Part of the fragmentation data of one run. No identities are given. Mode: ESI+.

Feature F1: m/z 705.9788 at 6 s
major, > 50 %: [644.0109]
moderate, 15–50 %: [602.0272 705.9819]
minor, ≤ 15 %: [90.9773 582.0071 603.0266 645.0098]

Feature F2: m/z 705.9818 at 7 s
major, > 50 %: [644.0104 705.9799]
moderate, 15–50 %: [602.0170 645.0095]
minor, ≤ 15 %: [622.0189 685.9753]

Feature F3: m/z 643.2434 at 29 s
major, > 50 %: [643.2424]
minor, ≤ 15 %: [243.0862 330.1043 405.1361 423.1479 424.1518 463.1772 464.1844 583.2203 625.2286]

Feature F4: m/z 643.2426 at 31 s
major, > 50 %: [643.2418]
minor, ≤ 15 %: [243.0876 330.1052 351.0823 363.1306 423.1476 424.1537 425.1612 463.1782 464.1781 481.1805 583.2325 625.2252 641.2433]

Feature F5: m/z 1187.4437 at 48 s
major, > 50 %: [1187.4403]
minor, ≤ 15 %: [203.0918]

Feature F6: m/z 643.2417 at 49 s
major, > 50 %: [643.2405]
minor, ≤ 15 %: [97.0261 240.0739 330.1069 463.1765 602.0256]

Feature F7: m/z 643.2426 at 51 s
major, > 50 %: [643.2404]
moderate, 15–50 %: [463.1800]
minor, ≤ 15 %: [301.1262 602.0198]

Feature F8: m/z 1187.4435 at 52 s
major, > 50 %: [1187.4371]
minor, ≤ 15 %: [481.1928]

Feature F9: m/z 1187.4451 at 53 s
major, > 50 %: [1187.4427]
minor, ≤ 15 %: [481.1893]

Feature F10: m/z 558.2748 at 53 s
major, > 50 %: [262.1300]
minor, ≤ 15 %: [97.0294 143.0706 185.0790 196.0945 244.1161 263.1317 472.1746 540.2673 541.2606 555.2361 556.2296]

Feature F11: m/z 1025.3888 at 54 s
major, > 50 %: [1025.3892]
minor, ≤ 15 %: [602.2089]

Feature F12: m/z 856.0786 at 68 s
major, > 50 %: [235.0576]
moderate, 15–50 %: [644.0063]
minor, ≤ 15 %: [143.0697 145.0470 203.0912 221.0994 236.0624 622.0358 645.0112]

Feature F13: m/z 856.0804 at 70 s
major, > 50 %: [235.0581]
moderate, 15–50 %: [236.0609 644.0106]
minor, ≤ 15 %: [143.0685 325.1110 622.0107 645.0110]

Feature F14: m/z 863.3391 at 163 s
major, > 50 %: [863.3416]
minor, ≤ 15 %: [143.0695 239.1267 241.1413 243.0808 467.1848]

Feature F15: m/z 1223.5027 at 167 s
major, > 50 %: [143.0699 203.0912 221.1013]
moderate, 15–50 %: [185.0814 279.1441 383.1525 441.1954]
minor, ≤ 15 %: [145.0462 155.0693 163.0621 186.0825 204.0953 222.1053 384.1614]

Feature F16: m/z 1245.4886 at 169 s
major, > 50 %: [1245.4896]

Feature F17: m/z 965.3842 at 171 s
major, > 50 %: [143.0714 203.0923 221.1020]
moderate, 15–50 %: [343.1190 383.1587 644.0143]
minor, ≤ 15 %: [97.0293 145.0481 163.0594 173.0824 185.0798 222.1072 325.1134 645.0140]

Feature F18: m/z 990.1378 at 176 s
major, > 50 %: [369.1147]
moderate, 15–50 %: [370.1184 644.0096 987.3641]
minor, ≤ 15 %: [143.0693 185.0830 203.0913 371.1222 987.8674 988.3588]

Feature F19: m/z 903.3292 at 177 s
major, > 50 %: [903.3260]
moderate, 15–50 %: [143.0710 185.0809 203.0926 321.1007 431.1508 512.1782 521.1829 622.2234 712.7606]
minor, ≤ 15 %: [97.0274 281.1374 283.1519 292.0834]

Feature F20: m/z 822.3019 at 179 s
major, > 50 %: [822.3015]
moderate, 15–50 %: [321.1015 541.1933]
minor, ≤ 15 %: [97.0274 143.0709 350.1346 411.1353 431.1483 512.1671 521.1779 541.6891 602.2167 631.2311 712.7482]

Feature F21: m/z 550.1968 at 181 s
major, > 50 %: [303.0871]
moderate, 15–50 %: [151.0396 304.0883 350.1252]
minor, ≤ 15 %: [123.0461 139.0355 240.0755 249.0751 269.0964 285.0770 315.0885 321.0970 330.1077 550.2000]

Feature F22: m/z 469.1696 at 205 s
major, > 50 %: [234.0866]
moderate, 15–50 %: [185.0433 232.0690 441.1758 469.1671]
minor, ≤ 15 %: [167.0743 201.0361 219.0619 235.0946 259.0742 277.1074 438.1457 440.1625 467.2817]

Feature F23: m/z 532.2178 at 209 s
major, > 50 %: [473.1441]
moderate, 15–50 %: [474.1476]
minor, ≤ 15 %: [143.0342 231.0647 265.0846 275.0915 293.0814 297.1129 319.0832 325.1072 342.1102 357.1336 475.1509 532.2177]

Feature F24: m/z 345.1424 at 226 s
major, > 50 %: [204.0634 345.1411]
moderate, 15–50 %: [181.0508 207.0483]
minor, ≤ 15 %: [86.0956 136.0742 146.0564 148.0353 164.0691 192.0340 205.0641 206.0447 238.0359 256.0451]

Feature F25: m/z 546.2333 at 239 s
major, > 50 %: [487.1600]
moderate, 15–50 %: [103.0383 225.0768 333.0975 411.1072 488.1634]
minor, ≤ 15 %: [289.0717 334.0995 351.0865 383.1118 412.1123 427.1391 489.1704 546.2345]

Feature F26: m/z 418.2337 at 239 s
major, > 50 %: [294.1572]
moderate, 15–50 %: [293.1483 295.1607 418.2328]
minor, ≤ 15 %: [166.0875 193.0970 257.1294 275.1410 276.1449 296.1653]

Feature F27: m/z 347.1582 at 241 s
major, > 50 %: [204.0625 227.0592 245.0699 347.1577]
moderate, 15–50 %: [137.0596 209.0478 263.0796 301.0958 319.1079 331.0479]
minor, ≤ 15 %: [148.0730 228.0643 246.0736 297.0393]

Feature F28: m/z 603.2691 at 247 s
major, > 50 %: [415.1640]
moderate, 15–50 %: [227.0590 245.0700 263.0806 416.1677]
minor, ≤ 15 %: [228.0625 246.0723 264.0851 281.0918 417.1687 433.1741]

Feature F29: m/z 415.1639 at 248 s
major, > 50 %: [227.0591 245.0698 263.0804]
moderate, 15–50 %: [209.0493]
minor, ≤ 15 %: [153.0223 171.0331 189.0435 228.0620 246.0723 264.0848 281.0907 294.1572 412.2502 415.1639]

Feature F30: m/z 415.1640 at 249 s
major, > 50 %: [227.0593 245.0696 263.0810]
moderate, 15–50 %: [209.0493]
minor, ≤ 15 %: [144.1024 153.0229 171.0308 228.0634 246.0705 264.0830 281.0932 295.1647 413.2605 415.1631]

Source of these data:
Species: Homo sapiens
Instrument: maXis
Study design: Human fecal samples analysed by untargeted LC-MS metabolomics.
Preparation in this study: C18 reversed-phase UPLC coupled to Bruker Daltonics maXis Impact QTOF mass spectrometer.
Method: C18 reversed-phase UPLC, Bruker maXis Impact QTOF
Material: feces
Dataset: ONR - Human- QTOF
